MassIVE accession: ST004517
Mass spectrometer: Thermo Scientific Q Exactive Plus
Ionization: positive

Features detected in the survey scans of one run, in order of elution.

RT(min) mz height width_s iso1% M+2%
3.70 233.150 7.6e6 7 11 1
3.83 247.129 5.4e6 6 10 14
3.85 114.091 1.6e7 17 - -
3.91 261.145 1.3e7 5 12 1
3.92 114.091 1.7e7 3 - -
3.93 279.134 7.9e6 7 15 1
3.97 114.091 1.7e7 3 - -
4.06 231.171 1.9e7 5 11 -
4.12 114.091 2.2e7 10 - -
4.35 114.091 2.3e7 13 - -
4.41 231.170 5.0e7 6 12 1
4.47 239.149 4.5e7 5 11 1
4.47 284.207 2.2e7 6 12 1
4.47 256.175 1.5e7 5 11 1
4.49 223.108 8.9e6 4 12 -
4.53 205.097 1.3e8 5 12 -
4.53 188.071 7.7e7 5 12 -
4.54 253.128 6.2e6 4 9 -
4.54 298.186 5.7e6 4 13 -
4.54 270.155 5.6e6 3 10 -
4.56 229.155 4.9e7 10 12 1
4.56 114.091 3.0e7 17 6 -
4.67 139.123 8.7e6 4 8 -
4.67 122.097 7.3e6 4 8 -
4.67 183.113 6.9e6 4 9 -
4.82 231.171 2.8e7 4 12 1
4.90 114.091 3.6e7 12 - -
4.91 211.108 1.1e8 3 11 -
5.03 114.091 4.0e7 9 - -
5.04 300.202 4.5e7 4 13 -
5.04 283.175 2.6e7 4 12 2
5.04 328.233 1.4e7 6 15 2
5.14 314.181 9.7e6 4 12 5
5.14 342.213 5.7e6 4 14 2
5.14 265.155 5.6e6 4 15 -
5.25 114.091 4.8e7 33 6 -
5.29 245.186 2.4e7 4 13 1
5.36 130.159 1.3e7 5 8 -
5.48 344.228 5.9e7 4 15 2
5.48 327.201 1.7e7 3 15 2
5.49 372.259 9.2e6 6 17 3
5.56 265.155 7.8e6 3 14 1
5.56 284.171 6.2e6 3 11 -
5.58 263.139 8.7e6 31 15 -
5.59 245.186 2.6e7 5 13 1
5.59 358.207 1.3e7 4 15 6
5.59 270.150 5.6e6 5 12 -
5.65 225.124 1.6e7 3 12 9
5.87 388.254 6.4e7 4 18 3
5.87 371.228 1.4e7 4 16 3
5.87 416.285 6.4e6 4 18 3
5.98 402.234 1.2e7 4 18 3
6.01 245.186 2.7e7 4 13 1
6.07 328.197 8.0e6 5 13 2
6.12 265.144 1.1e7 4 16 1
6.19 432.280 5.9e7 4 20 3
6.19 415.254 1.2e7 4 19 3
6.19 460.311 5.3e6 4 21 4
6.24 114.091 1.7e7 26 - -
6.31 446.260 1.1e7 3 20 4
6.48 476.306 5.1e7 4 23 4
6.48 459.280 1.0e7 3 21 4
6.48 504.338 5.1e6 4 23 5
6.50 372.223 1.3e7 4 17 3
6.55 227.128 6.0e6 5 12 -
6.61 490.286 9.2e6 11 22 5
6.71 279.170 7.9e6 8 16 1
6.76 520.332 5.0e7 4 25 5
6.76 503.306 8.6e6 4 23 4
6.86 416.249 1.2e7 4 19 3
6.89 534.312 8.3e6 10 26 5
7.00 564.359 3.9e7 3 27 5
7.00 547.332 7.7e6 3 27 6
7.10 114.091 1.3e7 7 - -
7.12 578.338 8.3e6 10 26 6
7.14 114.091 1.3e7 3 - -
7.18 460.275 1.2e7 4 21 4
7.23 608.385 3.3e7 4 29 6
7.23 296.183 6.6e6 4 29 -
7.23 591.358 5.4e6 4 29 7
7.27 114.091 1.4e7 17 - -
7.28 195.065 5.7e6 5 11 -
7.31 291.098 5.7e6 4 14 -
7.35 622.364 7.5e6 10 29 7
7.41 335.223 2.3e7 4 33 -
7.41 326.709 1.7e7 4 32 -
7.43 652.411 2.7e7 4 31 7
7.43 318.196 1.3e7 4 31 -
7.45 504.301 1.1e7 4 23 5
7.48 206.081 8.7e6 4 11 -
7.55 666.390 4.9e6 10 - -
7.58 114.091 1.2e7 8 - -
7.60 255.065 6.9e6 4 15 -
7.62 357.236 3.5e7 4 34 -
7.62 348.723 2.3e7 4 34 -
7.62 340.209 1.7e7 4 33 -
7.62 696.437 1.3e7 4 34 9
7.71 548.327 8.4e6 4 26 5
7.74 364.225 1.0e7 6 33 -
7.78 379.249 4.4e7 4 37 -
7.78 370.736 2.7e7 4 36 -
7.78 362.222 1.8e7 4 37 -
7.78 740.463 8.8e6 4 37 9
7.84 114.091 1.2e7 5 - -
7.91 386.238 1.1e7 10 38 -
7.93 592.353 9.6e6 4 27 6
7.95 401.262 4.4e7 4 37 -
7.95 392.749 2.6e7 4 37 -
7.95 384.235 1.6e7 4 37 -
7.95 784.490 5.9e6 4 38 10
8.07 114.091 1.2e7 14 - -
8.07 360.165 5.4e6 3 17 3
8.07 399.738 4.8e6 8 40 -
8.08 408.252 1.2e7 9 38 -
8.11 423.275 4.7e7 4 42 -
8.11 414.762 2.8e7 4 40 -
8.11 406.249 1.6e7 4 39 -
8.13 636.380 7.4e6 4 30 7
8.23 430.265 1.2e7 8 41 -
8.23 421.751 5.1e6 8 39 -
8.25 445.288 4.3e7 4 43 -
8.25 436.775 2.5e7 4 42 -
8.25 428.262 1.4e7 4 41 -
8.29 114.091 1.2e7 28 - -
8.33 680.406 6.8e6 4 32 8
8.37 452.278 1.2e7 8 39 -
8.37 443.765 5.5e6 7 41 -
8.39 467.301 4.9e7 4 46 -
8.39 458.788 2.5e7 3 43 -
8.39 450.275 1.3e7 4 42 -
8.39 404.191 7.5e6 5 19 3
8.51 474.291 1.0e7 8 48 -
8.51 371.233 8.1e6 4 36 -
8.51 465.778 5.2e6 7 45 -
8.52 489.314 3.9e7 4 47 -
8.52 480.801 1.9e7 4 47 -
8.52 472.288 1.1e7 4 47 -
8.57 98.984 1.5e7 3 - -
8.59 183.078 8.2e7 5 7 1
8.59 155.047 9.4e6 5 4 -
8.63 496.304 1.0e7 8 49 -
8.64 511.327 4.1e7 3 50 -
8.64 502.814 2.1e7 3 48 -
8.64 494.301 1.2e7 3 47 -
8.64 448.218 9.9e6 5 20 4
8.67 393.246 1.1e7 4 39 -
8.76 533.340 3.6e7 3 53 -
8.76 524.827 1.7e7 4 52 -
8.76 518.317 9.8e6 7 50 -
8.76 516.314 9.7e6 4 53 -
8.81 415.260 1.1e7 4 40 -
8.83 406.746 4.9e6 4 39 -
8.87 555.354 3.3e7 3 56 -
8.87 546.840 1.6e7 3 54 -
8.87 492.244 1.0e7 4 24 4
8.87 538.327 1.0e7 3 51 -
8.87 540.330 9.0e6 8 52 -
8.92 114.091 1.1e7 6 - -
8.96 437.272 1.3e7 3 42 -
8.96 428.759 5.8e6 3 43 -
8.97 577.366 3.2e7 3 57 -
8.97 568.853 1.3e7 3 57 -
8.97 562.343 8.5e6 7 53 -
8.97 560.340 7.5e6 3 54 -
9.03 114.091 1.0e7 11 - -
9.07 599.380 2.3e7 4 59 -
9.07 590.867 8.9e6 4 59 -
9.07 536.270 8.7e6 5 26 5
9.08 584.356 7.3e6 7 60 -
9.08 582.353 5.2e6 4 54 -
9.08 405.598 4.9e6 4 57 -
9.10 459.286 1.2e7 3 43 -
9.10 450.772 6.0e6 3 43 -
9.18 621.393 1.5e7 4 61 -
9.18 420.273 1.2e7 4 58 -
9.18 612.879 6.4e6 4 59 -
9.19 255.065 1.9e7 5 15 1
9.19 606.369 7.0e6 7 57 -
9.22 481.298 1.1e7 4 46 -
9.24 580.296 7.7e6 4 27 7
9.26 434.949 1.6e7 4 61 -
9.26 643.406 1.1e7 4 61 -
9.26 423.598 6.8e6 4 57 -
9.26 429.273 5.8e6 4 68 -
9.26 634.893 5.0e6 4 58 -
9.27 257.081 2.0e7 4 17 1
9.27 628.382 5.7e6 7 61 -
9.34 503.311 1.1e7 3 49 -
9.34 494.798 5.3e6 3 49 -
9.35 449.624 1.9e7 3 64 -
9.35 438.273 8.4e6 3 66 -
9.35 665.419 8.2e6 3 70 -
9.35 443.948 8.0e6 3 63 -
9.35 432.598 6.2e6 3 61 -
9.40 624.322 7.3e6 4 31 7
9.43 464.299 1.9e7 4 69 -
9.43 452.949 8.2e6 4 72 -
9.43 458.624 7.8e6 4 63 -
9.43 687.432 6.8e6 4 68 -
9.43 447.273 5.3e6 4 76 -
